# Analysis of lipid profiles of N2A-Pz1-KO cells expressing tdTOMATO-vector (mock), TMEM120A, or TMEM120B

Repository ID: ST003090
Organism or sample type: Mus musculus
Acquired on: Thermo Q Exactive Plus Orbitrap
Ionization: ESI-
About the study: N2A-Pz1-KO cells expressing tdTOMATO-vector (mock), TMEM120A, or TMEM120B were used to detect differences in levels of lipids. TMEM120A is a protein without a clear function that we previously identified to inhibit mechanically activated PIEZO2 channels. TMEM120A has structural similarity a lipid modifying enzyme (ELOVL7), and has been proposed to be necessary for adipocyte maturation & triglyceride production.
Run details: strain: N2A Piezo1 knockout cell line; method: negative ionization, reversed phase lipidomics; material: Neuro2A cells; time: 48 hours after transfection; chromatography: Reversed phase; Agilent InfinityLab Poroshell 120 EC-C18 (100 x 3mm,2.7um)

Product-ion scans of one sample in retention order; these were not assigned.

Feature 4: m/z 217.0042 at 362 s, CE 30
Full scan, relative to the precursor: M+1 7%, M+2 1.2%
strong (>30%): 59.0137 174.9925 217.0031

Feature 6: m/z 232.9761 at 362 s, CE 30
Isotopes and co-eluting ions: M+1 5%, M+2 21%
strong (>30%): 59.0137
medium (5-30%): 188.9855 232.9755

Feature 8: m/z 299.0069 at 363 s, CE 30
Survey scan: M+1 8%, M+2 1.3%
strong (>30%): 59.0137 217.0031
medium (5-30%): 72.9702 174.9927

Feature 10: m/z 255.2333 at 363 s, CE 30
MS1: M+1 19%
strong (>30%): 255.2331
medium (5-30%): 129.0561
weak (<5%): 68.9155 97.0280 97.0332 158.9506 172.9577

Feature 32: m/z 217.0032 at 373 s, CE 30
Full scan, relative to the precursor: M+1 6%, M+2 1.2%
strong (>30%): 59.0137 174.9925 217.0031

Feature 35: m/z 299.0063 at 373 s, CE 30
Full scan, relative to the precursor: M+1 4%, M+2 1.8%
strong (>30%): 59.0137 217.0032
medium (5-30%): 72.9700 174.9925

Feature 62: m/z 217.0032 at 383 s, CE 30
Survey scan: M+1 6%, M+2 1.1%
strong (>30%): 59.0137 174.9926 217.0032

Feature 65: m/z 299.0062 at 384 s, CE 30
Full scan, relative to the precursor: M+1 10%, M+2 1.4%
strong (>30%): 59.0137 217.0032
medium (5-30%): 174.9926

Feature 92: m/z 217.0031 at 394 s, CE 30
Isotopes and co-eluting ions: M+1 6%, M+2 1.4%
strong (>30%): 59.0137 174.9925 217.0031

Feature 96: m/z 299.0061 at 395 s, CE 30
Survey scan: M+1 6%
strong (>30%): 59.0137 217.0032
medium (5-30%): 97.0305 174.9925

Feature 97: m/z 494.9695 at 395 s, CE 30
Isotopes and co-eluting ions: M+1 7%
strong (>30%): 89.9207 92.0257 97.0278 118.9926 138.8628 178.9330 187.0514 193.9603 430.9745

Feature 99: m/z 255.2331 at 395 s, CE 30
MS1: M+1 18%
strong (>30%): 255.2332
medium (5-30%): 129.0558
weak (<5%): 72.9792 97.0327 131.8374 154.9478 158.9513 172.9578 237.2207

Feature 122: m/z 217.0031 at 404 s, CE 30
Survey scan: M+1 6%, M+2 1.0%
strong (>30%): 59.0137 174.9926 217.0031

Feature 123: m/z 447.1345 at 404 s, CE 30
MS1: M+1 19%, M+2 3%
strong (>30%): 447.1344
medium (5-30%): 59.0137
weak (<5%): 78.9589 97.0281 149.0016 201.0256

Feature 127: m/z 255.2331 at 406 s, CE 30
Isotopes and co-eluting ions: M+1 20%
strong (>30%): 255.2332
medium (5-30%): 129.0558
weak (<5%): 95.1071 97.0315 139.0618 154.9473 157.1345 172.9578 193.9782 203.9755

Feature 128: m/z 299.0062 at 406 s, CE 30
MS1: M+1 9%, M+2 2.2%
strong (>30%): 59.0137 217.0032
medium (5-30%): 174.9923
weak (<5%): 97.0259 97.0324

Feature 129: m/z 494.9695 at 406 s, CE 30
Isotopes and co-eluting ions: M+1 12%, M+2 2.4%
strong (>30%): 79.8890 90.9033 97.0289 97.0342 118.9927 133.8677 168.9887 186.0862 216.8752 327.8137 430.9727

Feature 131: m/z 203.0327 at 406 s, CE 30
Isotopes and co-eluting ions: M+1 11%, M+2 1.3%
strong (>30%): 121.0295
medium (5-30%): 59.0137
weak (<5%): 174.9928

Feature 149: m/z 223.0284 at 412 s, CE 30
strong (>30%): 59.0137 141.0170 223.0288
medium (5-30%): 162.9996

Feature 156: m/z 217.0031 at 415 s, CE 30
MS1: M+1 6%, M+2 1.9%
strong (>30%): 59.0137 174.9926 217.0031

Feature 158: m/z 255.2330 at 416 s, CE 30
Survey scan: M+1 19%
strong (>30%): 255.2331
medium (5-30%): 129.0558
weak (<5%): 72.9723 97.0287 154.9469 158.9518 172.9577 215.2339

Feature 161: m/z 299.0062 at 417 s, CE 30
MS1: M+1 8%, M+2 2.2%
strong (>30%): 59.0137 217.0032
medium (5-30%): 174.9927
weak (<5%): 97.0296 216.9816

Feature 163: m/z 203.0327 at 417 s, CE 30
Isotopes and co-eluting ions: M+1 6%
strong (>30%): 121.0295
medium (5-30%): 59.0137

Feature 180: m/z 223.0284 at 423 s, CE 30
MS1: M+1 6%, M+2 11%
strong (>30%): 59.0137 141.0169 223.0286
medium (5-30%): 162.9993
weak (<5%): 74.9908 195.1387

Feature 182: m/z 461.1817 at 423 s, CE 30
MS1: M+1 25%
strong (>30%): 59.0137 135.0453
medium (5-30%): 52.9073 66.9337 97.0280 97.0333 102.9628 108.9122 122.0033 202.8479 324.8321

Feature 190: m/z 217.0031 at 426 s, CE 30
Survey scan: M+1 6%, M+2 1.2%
strong (>30%): 59.0137 174.9926 217.0032

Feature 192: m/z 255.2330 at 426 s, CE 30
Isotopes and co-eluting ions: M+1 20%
strong (>30%): 255.2332
medium (5-30%): 129.0558
weak (<5%): 97.0286 122.9514 127.1130 129.0470 154.9471 157.1340 172.9588 198.2388 211.1696 237.1493 248.0161

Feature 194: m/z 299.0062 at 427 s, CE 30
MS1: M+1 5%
strong (>30%): 59.0138 217.0031
medium (5-30%): 174.9926

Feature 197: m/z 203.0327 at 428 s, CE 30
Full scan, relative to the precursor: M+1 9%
strong (>30%): 121.0296
medium (5-30%): 59.0137
weak (<5%): 174.9927

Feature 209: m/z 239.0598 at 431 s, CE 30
strong (>30%): 195.1391 223.0285
medium (5-30%): 91.0221 154.0636 167.1440
weak (<5%): 101.0610

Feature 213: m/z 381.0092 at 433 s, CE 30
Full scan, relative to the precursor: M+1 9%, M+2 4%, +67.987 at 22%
strong (>30%): 217.0030
medium (5-30%): 59.0137 174.9926 216.9821
weak (<5%): 97.0331 303.3160

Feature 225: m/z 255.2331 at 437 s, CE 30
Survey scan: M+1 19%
strong (>30%): 255.2331
medium (5-30%): 129.0560
weak (<5%): 55.9908 97.0317 154.9485 155.1173 172.9575 183.1389 211.1703

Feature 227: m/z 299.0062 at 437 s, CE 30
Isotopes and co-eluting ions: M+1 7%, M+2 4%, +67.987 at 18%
strong (>30%): 59.0137 217.0032
medium (5-30%): 174.9927
weak (<5%): 97.0328 216.9819

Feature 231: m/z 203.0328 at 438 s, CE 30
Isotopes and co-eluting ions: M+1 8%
strong (>30%): 121.0296
medium (5-30%): 59.0138

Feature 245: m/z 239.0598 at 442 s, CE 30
strong (>30%): 195.1391 223.0285
medium (5-30%): 59.0137 91.0219 101.0610 154.0636 167.1439
weak (<5%): 111.0812 182.0583

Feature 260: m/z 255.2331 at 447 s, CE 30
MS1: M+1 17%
strong (>30%): 255.2331
weak (<5%): 97.0315 101.0466 129.0559 154.9481 157.1348 172.9576 208.1854 211.1706

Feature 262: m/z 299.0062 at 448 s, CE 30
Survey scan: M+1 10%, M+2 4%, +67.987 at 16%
strong (>30%): 59.0138 217.0032
medium (5-30%): 174.9925
weak (<5%): 97.0306

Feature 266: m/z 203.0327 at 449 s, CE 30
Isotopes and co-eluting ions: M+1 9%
strong (>30%): 121.0296
medium (5-30%): 59.0138

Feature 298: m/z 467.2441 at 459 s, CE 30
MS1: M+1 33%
strong (>30%): 59.0138
medium (5-30%): 51.0720 97.0325 111.0751 220.9374 302.9412

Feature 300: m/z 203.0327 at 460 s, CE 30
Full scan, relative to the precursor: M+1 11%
strong (>30%): 121.0296
medium (5-30%): 59.0137

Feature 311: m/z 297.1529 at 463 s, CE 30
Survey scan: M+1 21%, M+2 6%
strong (>30%): 297.1532
weak (<5%): 59.0137 80.0147 97.0319 183.0121 199.8810 278.9935

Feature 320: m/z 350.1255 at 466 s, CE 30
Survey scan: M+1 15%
strong (>30%): 265.1479
medium (5-30%): 61.9883 96.9603 97.0309 350.1251
weak (<5%): 265.1188 265.1766

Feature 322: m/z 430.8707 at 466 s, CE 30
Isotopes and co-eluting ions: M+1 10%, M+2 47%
strong (>30%): 97.0285 139.0634 200.1434 291.8652 350.9186

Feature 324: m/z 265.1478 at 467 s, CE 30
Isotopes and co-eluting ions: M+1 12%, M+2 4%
strong (>30%): 265.1481
medium (5-30%): 96.9602

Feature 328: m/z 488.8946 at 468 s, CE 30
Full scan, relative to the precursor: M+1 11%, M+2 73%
strong (>30%): 80.0870 97.0312 133.9853 265.1468 298.8368

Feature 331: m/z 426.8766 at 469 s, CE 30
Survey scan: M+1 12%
strong (>30%): 97.0314
medium (5-30%): 66.9466 158.0806 164.0840

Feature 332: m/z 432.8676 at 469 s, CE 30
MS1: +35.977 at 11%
strong (>30%): 97.0277 148.0693 183.8321 386.0113

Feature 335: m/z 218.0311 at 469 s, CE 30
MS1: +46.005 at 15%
strong (>30%): 218.0310
medium (5-30%): 59.0138 60.0171 97.0287 174.9933 175.9955
weak (<5%): 97.0344 130.0173

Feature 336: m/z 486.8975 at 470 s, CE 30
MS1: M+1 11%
strong (>30%): 53.0102 59.0138 94.0231 97.0296 134.8736 259.1869 384.6562

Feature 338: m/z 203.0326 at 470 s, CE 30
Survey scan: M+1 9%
strong (>30%): 121.0296
medium (5-30%): 59.0138
weak (<5%): 203.0344

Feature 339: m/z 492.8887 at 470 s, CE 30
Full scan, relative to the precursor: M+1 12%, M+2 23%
strong (>30%): 72.0985 97.0295
medium (5-30%): 100.1397 105.0642 117.9713 151.8148

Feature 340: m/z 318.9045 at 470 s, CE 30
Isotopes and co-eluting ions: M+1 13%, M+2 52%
strong (>30%): 50.9058 75.9813 97.0301 102.9379 207.1067

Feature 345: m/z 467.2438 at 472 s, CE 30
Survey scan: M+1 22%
strong (>30%): 59.0137 72.3263
medium (5-30%): 67.3140 86.8450 94.8658 97.0300 123.3896 181.4492

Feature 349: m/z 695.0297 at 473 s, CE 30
strong (>30%): 630.9617
medium (5-30%): 540.1821

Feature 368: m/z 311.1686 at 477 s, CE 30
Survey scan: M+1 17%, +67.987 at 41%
strong (>30%): 311.1688
medium (5-30%): 213.1498 269.2125
weak (<5%): 50.9832 59.0136 61.0713 97.0297 183.0126 197.0275 229.1807 293.2124

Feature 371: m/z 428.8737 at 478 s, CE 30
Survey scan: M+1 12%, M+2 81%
strong (>30%): 265.1479
medium (5-30%): 68.0191 97.0290 104.9419 183.1994

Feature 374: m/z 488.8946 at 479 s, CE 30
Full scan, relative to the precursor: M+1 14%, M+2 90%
strong (>30%): 59.0137 97.0278 97.0332
medium (5-30%): 86.9626 360.7845

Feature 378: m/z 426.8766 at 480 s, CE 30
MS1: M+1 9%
strong (>30%): 97.0316 102.8545 148.9601 161.1417 165.8328 182.0225
medium (5-30%): 57.9963 91.8828

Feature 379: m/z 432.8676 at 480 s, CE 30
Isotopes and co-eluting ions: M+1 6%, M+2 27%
strong (>30%): 91.9305 97.0319 153.1959 350.0695 398.0327

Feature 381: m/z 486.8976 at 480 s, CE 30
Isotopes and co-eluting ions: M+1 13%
strong (>30%): 59.0137 72.9719
medium (5-30%): 60.0806 72.9756 97.0322 151.1565 222.9844 277.0299 415.8339
